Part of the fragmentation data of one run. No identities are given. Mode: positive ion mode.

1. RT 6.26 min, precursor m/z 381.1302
- MAIN PEAKS [10-100%]: 163.0281 238.9265 278.2835 379.2439 381.1294
- OTHER PEAKS [0-10%]: 103.0872 121.1026 139.0708 152.1572 169.0135 173.1046 187.1492 216.0576 218.1430 219.1705 230.1744 237.0323 251.1985 259.1288 261.0375 283.1292 323.2149

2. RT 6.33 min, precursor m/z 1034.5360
- MAIN PEAKS [10-100%]: 126.0541 138.0551 168.0644 186.0748 204.0867 366.1395 367.1437
- OTHER PEAKS [0-10%]: 123.1190 144.0720 159.0801 169.0628 175.1146 187.0803 299.2675 330.9077 416.3065 449.3643 507.2401 574.2087 658.6978 663.3568 771.6806

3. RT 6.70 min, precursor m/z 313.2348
- MAIN PEAKS [10-100%]: 101.0687 105.0357 110.9765 134.1086 149.0579 313.2329
- OTHER PEAKS [0-10%]: 102.0944 121.1012 161.0593 168.0920 173.0871 173.1316 191.0497 192.1310 196.1163 199.1063 202.9647 206.9345 217.1955 222.0739 231.1221 288.9483

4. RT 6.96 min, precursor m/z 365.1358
- MAIN PEAKS [10-100%]: 104.9998 114.9696 120.0460 175.0277 241.1248 325.2053 343.1576 363.1576 363.2451 365.1353
- OTHER PEAKS [0-10%]: 121.1002 124.9697 137.9734 150.0897 155.0121 155.0864 163.0734 169.8801 195.1765 205.1197 276.1505 312.1922

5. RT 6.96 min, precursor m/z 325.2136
- MAIN PEAKS [10-100%]: 85.0285 97.0702 105.0662 107.0860 109.1028 120.0917 129.9924 131.0848 131.1212 145.0598 158.1862 168.0714 178.0783 201.1872 234.0779 239.1320 239.1597 293.1499 309.2769 323.1929 323.2201 325.2114

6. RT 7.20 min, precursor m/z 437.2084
- MAIN PEAKS [10-100%]: 81.0366 106.0383 140.9829 149.0218 158.9396 185.0446 186.0058 204.9799 223.0475 235.0632 239.0674 265.0789 271.0859 279.0513 282.9737 283.2621 297.0629 340.3206 353.1248 353.1667 389.0224 421.3578

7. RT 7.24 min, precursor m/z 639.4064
- MAIN PEAKS [10-100%]: 172.0967 215.0914 301.1387 359.2119 639.4086
- OTHER PEAKS [0-10%]: 85.1037 109.0687 109.1020 164.9370 166.0981 173.0924 197.1142 241.0075 316.1809 323.8832 343.2314 361.1883 361.2825 363.1029 363.1957 363.2512 459.2870

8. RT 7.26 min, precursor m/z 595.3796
- MAIN PEAKS [10-100%]: 198.9727 301.1451 319.1713 319.2262 327.2308 595.3801
- OTHER PEAKS [0-10%]: 98.0343 130.0469 133.0128 150.0265 172.0988 189.0056 215.0915 278.9485 302.1557 313.2137 315.1815 320.2286 396.2031 423.1880 577.2040 580.0730

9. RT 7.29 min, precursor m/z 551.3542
- MAIN PEAKS [10-100%]: 299.2554 300.2601 301.1334 327.2309 551.3553
- OTHER PEAKS [0-10%]: 121.0237 125.0965 234.9748 254.0974 271.1471 275.2144 277.2177 290.1389 291.0001 297.1421 315.1990 323.2769 396.0802 408.2662 451.1440 468.1997 470.3025

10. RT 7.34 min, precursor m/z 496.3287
- MAIN PEAKS [10-100%]: 493.2778 496.3299
- OTHER PEAKS [0-10%]: 87.0401 95.0499 136.0817 140.0640 186.0846 227.0305 238.1035 252.0086 254.1010 321.1274 322.1660 324.2590 327.2809 355.1921 383.6544 428.2747 433.2502 437.2370 479.2473 488.1147

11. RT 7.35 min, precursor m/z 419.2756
- MAIN PEAKS [10-100%]: 142.0566 149.0250 339.2213 419.2773
- OTHER PEAKS [0-10%]: 84.9663 96.0584 106.0630 107.0808 113.0425 144.0657 145.0192 161.0921 192.0897 193.9345 231.1349 245.1639 249.2205 293.1404 293.1773 326.0332 363.1619 417.2394

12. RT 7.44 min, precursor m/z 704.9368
- MAIN PEAKS [10-100%]: 86.0977 130.0477 147.0777 173.1284 197.1301 201.1220 214.1516 225.1215 242.1496 256.2257 257.2337 260.1620 266.2100 284.2197 297.2416 329.1807 345.2361 425.2365 484.2795 494.2654 496.3485 701.4066

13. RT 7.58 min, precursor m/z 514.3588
- MAIN PEAKS [10-100%]: 117.0909 172.0973 175.1319 187.1219 222.0415 240.0851 255.1567 297.2393 313.1930 321.2435 327.2314 331.2037 331.2404 354.1948 371.2361 389.2493 429.2811 445.2831 447.2923 448.2960 505.3315 506.3558

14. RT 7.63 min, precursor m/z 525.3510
- MAIN PEAKS [10-100%]: 297.2383 301.1404 525.3521
- OTHER PEAKS [0-10%]: 148.9829 148.9973 152.0691 170.9627 186.1175 219.9968 231.0833 254.1055 270.1666 281.1727 289.1619 291.2275 293.1711 298.2369 328.2342 329.2126 343.2297 389.2506 400.1823

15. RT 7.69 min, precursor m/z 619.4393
- MAIN PEAKS [10-100%]: 289.9402 301.1393 302.1462 321.2406 331.9512 351.9610 353.9565 393.9724 395.9698 413.9766 415.9685 455.9849 475.9919 477.9908 540.0076 558.0166 619.4379
- OTHER PEAKS [0-10%]: 245.9351 270.0019 285.9469 336.2388 339.2486

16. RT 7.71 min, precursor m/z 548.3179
- MAIN PEAKS [10-100%]: 137.1249 188.1424 234.1496 235.1544 299.2581 312.1830 316.1508 331.2224 376.1787 436.1913 488.2979 489.2946 545.3476 548.3198
- OTHER PEAKS [0-10%]: 107.1035 189.1259 207.1371 252.1621 307.2650 376.2402 429.2779 487.3187

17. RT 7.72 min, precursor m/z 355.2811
- MAIN PEAKS [10-100%]: 99.0658 103.0367 113.0827 131.0827 132.0768 135.1157 153.0922 155.1092 164.1076 167.0799 173.0114 173.1377 198.9999 209.1509 215.1469 235.2444 239.1969 295.1856 308.1526 309.1898 317.1964 355.2790

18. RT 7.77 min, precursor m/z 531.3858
- MAIN PEAKS [10-100%]: 531.3869
- OTHER PEAKS [0-10%]: 130.1648 148.1091 158.9998 168.0405 172.0949 181.1206 187.1180 228.1880 233.0784 273.1803 293.0581 305.2514 311.1915 311.2534 327.1935 327.2322 361.2077 462.2924 478.0268 511.5828 516.3552

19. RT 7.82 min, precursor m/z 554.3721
- MAIN PEAKS [10-100%]: 554.3714
- OTHER PEAKS [0-10%]: 153.0583 172.0948 216.1338 233.1767 254.1021 290.1391 299.2573 300.2612 300.2858 305.1727 327.2296 344.2435 358.2237 364.2023 388.2547 389.2506 447.2857 487.3421 505.3326 529.3552 551.5116

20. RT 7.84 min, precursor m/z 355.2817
- MAIN PEAKS [10-100%]: 99.0615 101.0427 105.0749 113.0762 117.0685 121.0718 165.0917 235.2472 355.2814
- OTHER PEAKS [0-10%]: 97.0469 109.0999 119.0835 131.0848 137.0782 158.0812 159.1051 183.0061 185.1313 192.1144 225.2011 298.8235 307.1948

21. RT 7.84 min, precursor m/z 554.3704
- MAIN PEAKS [10-100%]: 554.3709
- OTHER PEAKS [0-10%]: 80.9490 131.0985 175.1417 260.1643 278.1395 280.1528 290.1364 299.2578 300.2612 301.1419 308.1494 313.1957 371.2382 381.2207 389.2498 402.9617 429.2794 440.2676 447.2938 501.9307 505.3321

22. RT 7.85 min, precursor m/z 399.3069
- MAIN PEAKS [10-100%]: 99.0445 133.0999 205.0856 397.2343 399.3067
- OTHER PEAKS [0-10%]: 93.0719 97.8965 117.9623 118.9812 119.9589 123.1167 145.0694 151.1509 158.1037 166.9548 170.1886 175.1145 203.9798 245.0113 248.8596 311.2728 393.3709

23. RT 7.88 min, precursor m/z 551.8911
- MAIN PEAKS [10-100%]: 59.8995 97.0977 117.0942 137.0039 195.0989 238.1093 243.1264 262.1420 291.2278 299.2572 300.2604 301.1342 308.1447 313.2001 325.1419 389.2539 445.2886 447.2905 448.2870 489.3162 505.3327 549.3333

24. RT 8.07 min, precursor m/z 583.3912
- MAIN PEAKS [10-100%]: 583.3919
- OTHER PEAKS [0-10%]: 117.0928 165.0955 172.1000 179.0773 211.1003 245.1547 254.0981 257.1021 301.1429 302.1385 325.2084 327.1991 334.1593 371.2278 389.2538 391.2005 447.2901 525.2766 558.0329 580.3431 581.3287

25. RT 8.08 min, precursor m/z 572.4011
- MAIN PEAKS [10-100%]: 117.0917 175.1337 182.0797 233.1801 251.9803 255.1544 273.1676 313.1936 331.2091 376.2618 389.2485 390.2545 447.2921 448.2938 487.3248 503.3216 505.3348 506.3395 510.3691 563.3749 569.3123 570.3199

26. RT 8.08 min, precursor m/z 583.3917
- MAIN PEAKS [10-100%]: 211.0954 583.3922
- OTHER PEAKS [0-10%]: 89.0583 99.0782 133.0861 150.0119 177.1143 212.0963 283.1698 301.1384 305.2453 313.1906 327.1818 371.2277 389.2511 409.1846 445.2738 447.2911 495.3263 505.3367 563.3738 581.3317

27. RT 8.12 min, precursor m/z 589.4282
- MAIN PEAKS [10-100%]: 305.2458 335.2253 589.4290
- OTHER PEAKS [0-10%]: 135.0056 163.1448 167.0680 177.1302 183.0897 186.1082 253.1428 254.1021 255.0154 287.1740 291.1559 301.1392 316.2058 327.2286 393.1860 448.4042 484.2404 489.1212 525.2848

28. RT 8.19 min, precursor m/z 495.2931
- MAIN PEAKS [10-100%]: 139.0773 167.0704 168.0743 183.0630 185.0816 186.0869 241.1423 323.1500 435.2717 493.2737 495.2910
- OTHER PEAKS [0-10%]: 140.0791 165.0566 257.1438 301.1411 376.2274 379.2131 382.1458 384.1707 433.2547 439.2390 479.2434

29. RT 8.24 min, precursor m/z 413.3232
- MAIN PEAKS [10-100%]: 327.0805 413.3222
- OTHER PEAKS [0-10%]: 115.9585 121.1010 125.0299 132.8616 163.1525 172.1052 175.1463 181.1021 215.0975 221.9912 242.3028 263.1228 284.0867 290.7592 341.8810 343.2097 373.0376 373.2257 376.3186 411.2884

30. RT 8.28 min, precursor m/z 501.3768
- MAIN PEAKS [10-100%]: 169.0486 501.3750
- OTHER PEAKS [0-10%]: 87.0439 91.0636 103.0387 133.0542 140.9950 157.0957 172.0967 179.0327 181.0863 221.0487 221.0740 221.0947 257.0639 333.1427 343.2238 343.2648 374.1518 400.0426 457.2619 471.8240

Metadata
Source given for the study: environmental samples
MS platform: maXis
Preparation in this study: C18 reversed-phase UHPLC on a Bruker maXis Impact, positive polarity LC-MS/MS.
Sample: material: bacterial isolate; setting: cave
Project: Cave Bacteria Metabolic Profiling
